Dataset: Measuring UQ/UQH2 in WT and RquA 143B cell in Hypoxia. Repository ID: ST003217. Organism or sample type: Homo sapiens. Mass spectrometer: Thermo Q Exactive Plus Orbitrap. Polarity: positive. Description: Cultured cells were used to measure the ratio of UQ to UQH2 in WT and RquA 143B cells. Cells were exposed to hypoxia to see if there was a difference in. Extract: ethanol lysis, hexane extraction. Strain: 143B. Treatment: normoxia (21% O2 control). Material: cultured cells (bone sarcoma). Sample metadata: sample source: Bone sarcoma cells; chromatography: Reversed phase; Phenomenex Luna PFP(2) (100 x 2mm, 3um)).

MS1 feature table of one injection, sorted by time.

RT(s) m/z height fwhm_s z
94 760.957 6.2e4 2 -
94 694.556 6.4e4 3 -
94 890.679 4.0e4 4 -
95 851.676 1.0e5 24 -
95 829.552 8.9e4 8 -
95 841.721 7.0e4 1 -
95 804.555 6.0e4 2 -
95 892.680 5.3e4 4 -
95 616.634 9.0e4 1 -
95 600.607 4.6e4 1 -
95 828.539 1.3e5 5 -
95 680.493 4.1e4 7 -
95 751.537 7.1e4 1 -
95 741.548 6.9e4 1 -
95 631.625 7.2e4 1 -
96 728.542 1.1e5 2 -
96 804.682 5.0e4 7 -
96 725.531 4.4e4 2 -
96 791.623 7.4e4 1 -
96 888.557 4.9e4 1 -
96 741.541 6.7e4 4 -
96 843.705 7.2e4 1 -
97 801.051 5.1e4 8 -
97 841.703 5.0e4 2 -
97 787.372 8.3e4 8 -
97 806.444 4.7e4 6 -
97 843.718 7.7e4 2 -
97 886.529 7.1e4 5 -
98 791.557 9.4e4 1 -
98 861.516 5.2e4 3 -
98 850.669 1.5e5 47 -
98 694.565 6.2e4 3 -
98 841.702 5.7e4 0 -
98 827.679 6.9e4 35 -
98 844.519 4.8e4 1 -
98 849.653 5.2e4 8 -
98 760.808 1.6e5 11 1
99 841.719 7.7e4 1 -
99 786.902 1.0e5 13 -
99 761.876 9.4e4 65 -
99 751.548 5.9e4 7 -
99 760.955 7.8e4 2 -
99 738.542 5.8e4 1 -
99 902.562 4.6e4 3 1
99 791.556 9.1e4 1 -
99 853.678 4.1e4 7 -
99 866.670 1.3e5 47 -
99 694.570 7.4e4 1 -
100 885.552 4.2e4 3 -
100 906.606 4.0e4 2 -
100 760.216 6.8e4 1 -
100 786.365 9.2e4 3 -
100 841.702 6.7e4 1 -
101 743.572 6.6e4 4 -
101 852.678 6.9e4 3 -
101 889.568 5.3e4 4 -
101 861.511 4.6e4 3 -
101 686.537 1.2e5 5 -
101 865.653 9.1e4 18 -
101 786.841 7.9e4 1 -
101 791.544 8.7e4 1 -
101 890.674 4.3e4 4 -
101 687.542 6.3e4 3 -
102 846.633 4.4e4 1 -
103 787.301 6.1e4 1 -
103 761.212 4.2e4 1 -
103 694.552 5.3e4 3 -
103 751.548 5.7e4 1 -
103 902.563 4.3e4 2 -
103 684.204 4.2e4 10 -
103 861.506 3.9e4 1 -
103 630.621 1.8e5 1 1
103 601.518 9.0e4 1 1
103 610.589 8.5e4 6 -
103 628.620 3.9e4 2 -
104 760.215 6.8e4 8 1
104 905.596 4.8e4 15 -
104 853.676 4.2e4 3 -
104 849.651 6.1e4 4 -
104 859.599 5.8e4 4 -
104 628.537 1.3e5 7 -
104 846.638 5.9e4 10 -
104 791.570 1.0e5 3 -
105 841.698 7.1e4 3 -
105 741.540 8.1e4 3 -
105 630.631 6.3e4 1 -
105 642.516 1.6e5 5 1
105 786.365 1.0e5 6 -
105 852.682 7.4e4 6 -
105 865.650 7.7e4 5 -
105 606.547 4.4e4 4 -
106 888.559 4.9e4 9 -
106 844.736 3.9e4 1 -
106 705.534 9.1e4 8 -
106 647.456 1.3e5 1 -
106 751.546 5.9e4 4 -
106 694.557 5.7e4 6 -
107 828.543 1.7e5 28 -
107 887.561 9.2e4 18 -
107 906.602 5.1e4 6 -
107 786.296 1.2e5 6 1
107 889.565 3.9e4 2 -
107 902.557 4.1e4 4 -
107 860.511 5.4e4 4 -
107 843.719 7.6e4 2 -
107 760.956 6.8e4 1 -
107 682.567 5.2e4 3 -
107 851.687 6.5e4 1 -
107 743.577 5.8e4 2 -
108 629.548 1.2e5 8 -
108 829.553 9.1e4 27 -
108 841.722 6.8e4 3 -
108 700.562 5.1e4 3 -
108 889.568 4.1e4 1 -
108 854.563 1.5e5 8 -
108 765.558 1.2e5 4 -
108 647.454 9.6e4 0 -
108 706.795 5.6e4 2 -
108 741.547 7.5e4 10 -
109 791.553 1.1e5 2 -
109 885.549 5.6e4 9 -
109 850.669 1.0e5 1 1
109 902.561 5.1e4 4 -
109 876.560 1.0e5 2 1
109 796.072 5.0e4 1 -
110 995.804 9.1e4 1 1
110 979.806 9.7e4 2 1
110 846.634 5.2e4 1 -
110 791.568 9.1e4 1 -
110 630.620 1.7e5 0 -
110 989.817 8.2e4 2 -
111 888.557 5.3e4 6 -
111 786.366 9.1e4 4 -
111 990.832 6.8e4 2 -
111 846.644 4.2e4 1 -
111 633.639 9.5e4 1 -
111 647.454 8.6e4 1 1
111 677.530 4.4e4 15 -
111 801.048 5.7e4 3 -
111 853.675 4.8e4 2 -
111 653.550 9.0e4 38 -
111 715.543 8.7e4 6 -
111 760.956 6.7e4 1 -
111 849.651 6.4e4 1 -
111 738.545 5.8e4 16 -
112 817.699 1.7e5 2 -
112 705.582 1.0e5 26 -
112 851.677 8.8e4 3 -
112 887.548 7.7e4 2 -
112 843.693 6.8e4 3 -
112 863.653 1.1e5 7 -
112 817.708 1.6e5 2 -
112 849.661 5.4e4 2 -
113 886.526 8.1e4 5 -
113 648.459 4.0e4 1 -
113 680.484 5.0e4 1 -
113 632.634 1.7e5 1 -
113 630.625 1.3e5 2 1
113 805.553 8.0e4 0 -
113 705.538 7.1e4 1 -
113 861.494 6.6e4 1 -
114 805.541 8.6e4 1 -
114 859.598 7.5e4 6 -
114 775.029 4.4e4 3 -
114 843.684 6.5e4 1 -
114 827.678 6.1e4 12 -
114 905.598 4.9e4 4 -
115 888.535 5.9e4 2 -
115 788.047 6.7e4 3 -
115 760.216 6.2e4 1 -
115 876.546 5.4e4 2 -
115 850.520 4.4e4 1 -
115 631.620 4.2e4 1 -
115 853.675 4.2e4 1 -
115 801.050 7.0e4 5 -
115 843.695 6.4e4 1 -
115 860.492 1.3e5 12 -
115 886.517 1.0e5 8 -
115 705.522 9.0e4 1 -
115 605.547 7.8e4 1 -
115 760.958 6.3e4 11 -
115 851.670 6.0e4 2 -
115 852.509 3.9e4 2 -
116 793.062 5.8e4 3 -
116 786.902 1.0e5 6 -
116 841.697 6.9e4 4 -
116 861.512 6.7e4 12 -
116 789.037 5.0e4 2 -
116 759.045 4.3e4 2 -
116 750.647 1.2e5 2 -
116 848.670 9.8e4 5 -
116 789.047 5.6e4 1 -
116 890.514 4.1e4 2 -
116 772.061 6.0e4 5 -
116 888.535 5.4e4 1 -
116 806.068 4.6e4 7 -
116 786.999 4.3e4 4 -
116 761.214 4.0e4 2 -
116 845.528 4.9e4 6 -
116 732.826 4.7e4 2 -
